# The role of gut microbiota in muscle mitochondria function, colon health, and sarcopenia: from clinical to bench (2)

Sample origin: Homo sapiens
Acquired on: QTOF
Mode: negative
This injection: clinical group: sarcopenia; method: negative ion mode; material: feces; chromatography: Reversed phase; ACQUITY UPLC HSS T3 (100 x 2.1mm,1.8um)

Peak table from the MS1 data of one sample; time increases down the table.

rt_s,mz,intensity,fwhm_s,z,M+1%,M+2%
75,240.994,9.7e2,5,-,-,-
75,261.053,8.0e2,4,-,-,-
75,271.924,5.9e2,4,-,-,-
75,265.078,5.3e2,3,-,-,-
75,221.987,4.0e2,3,-,-,-
75,285.880,7.6e2,4,-,-,-
75,179.038,7.4e2,4,-,-,-
75,291.985,7.0e2,7,-,-,-
75,256.959,3.6e2,5,-,-,-
75,143.952,3.6e2,5,-,-,-
75,87.926,3.5e2,9,-,-,-
76,236.969,1.0e3,5,-,-,-
76,73.030,7.6e2,6,-,-,-
76,257.027,4.3e2,3,-,-,-
76,164.058,3.1e2,4,-,-,-
76,281.855,8.6e2,5,-,-,-
76,217.962,5.3e2,4,-,-,-
76,267.898,4.4e2,5,-,-,-
76,157.863,3.7e2,26,-,-,-
76,205.071,3.7e2,4,-,-,-
76,171.946,3.0e2,2,-,-,-
76,268.903,2.6e2,2,-,-,-
77,127.871,1.3e3,22,-,-,-
77,201.996,4.5e2,4,-,-,-
77,144.066,4.1e2,5,-,-,-
77,193.816,3.8e2,4,-,-,-
77,224.056,3.3e2,4,-,-,-
77,162.020,3.2e2,3,-,-,-
77,252.934,4.3e2,6,-,-,-
78,254.070,6.3e2,4,-,-,-
78,200.056,3.3e2,4,-,-,-
78,135.031,1.0e3,4,-,-,-
78,222.040,7.5e2,5,-,-,-
78,303.049,6.4e2,3,-,-,-
78,330.068,4.6e2,3,-,-,-
79,155.952,3.9e2,9,-,-,-
79,229.902,9.8e2,4,-,-,-
79,232.083,8.4e2,4,-,-,-
79,201.124,3.9e2,3,-,-,-
80,129.056,3.2e2,11,-,-,-
80,282.083,8.6e2,4,-,-,-
80,165.020,5.7e2,8,-,-,-
80,259.816,4.6e2,14,-,-,-
81,271.930,3.7e2,8,-,-,-
81,173.045,3.4e2,4,-,-,-
81,176.837,1.2e3,35,-,-,-
81,210.088,5.6e2,3,-,-,-
81,165.042,4.6e2,4,-,-,-
81,392.119,4.3e2,5,-,-,-
81,189.857,3.0e2,3,-,-,-
81,183.878,2.6e2,4,-,-,-
82,269.914,9.2e2,28,-,-,-
82,121.029,8.3e2,8,-,-,-
82,159.860,3.1e2,4,-,-,-
83,167.909,3.6e2,9,-,-,-
83,245.868,3.2e2,8,-,-,-
83,157.061,6.5e2,3,-,-,-
83,83.050,3.9e2,4,-,-,-
83,180.830,2.9e2,7,-,-,-
84,179.039,7.2e2,6,-,-,-
84,186.857,4.7e2,44,-,-,-
84,87.010,4.5e2,12,-,-,-
84,151.887,4.2e2,35,-,-,-
84,983.993,2.5e2,3,-,-,-
84,87.926,3.8e2,9,-,-,-
85,103.921,1.0e3,51,-,-,-
85,85.030,3.6e2,6,-,-,-
87,215.140,7.2e2,7,-,-,-
87,245.896,4.1e2,26,-,-,-
87,158.847,3.9e2,33,-,-,-
87,125.035,3.0e2,3,-,-,-
87,115.041,5.3e2,13,-,-,-
88,144.067,4.5e2,5,-,-,-
88,303.952,3.9e2,30,-,-,-
88,181.938,3.8e2,7,-,-,-
89,178.834,9.7e2,35,-,-,-
89,393.893,3.4e2,29,-,-,-
89,319.907,3.3e2,3,-,-,-
89,189.858,3.2e2,3,-,-,-
89,180.053,7.1e2,4,-,-,-
90,201.889,7.7e2,27,-,-,-
90,243.898,6.0e2,13,-,-,-
90,196.048,5.8e2,5,-,-,-
90,203.886,4.7e2,30,-,-,-
90,247.840,4.3e2,15,-,-,-
90,193.816,3.5e2,12,-,-,-
90,181.839,3.3e2,9,-,-,-
90,186.883,3.2e2,5,-,-,-
90,981.015,3.1e2,13,-,-,-
90,194.049,6.0e2,6,-,-,-
90,468.150,5.1e2,5,-,-,-
90,124.891,3.5e2,12,-,-,-
91,179.841,9.0e2,29,-,-,-
91,495.168,7.6e2,6,-,-,-
91,530.141,3.0e2,3,-,-,-
91,178.951,2.9e2,12,-,-,-
91,232.975,3.9e2,22,-,-,-
92,182.897,3.5e2,4,-,-,-
93,157.062,1.5e3,7,-,-,-
93,194.928,1.2e3,29,-,-,-
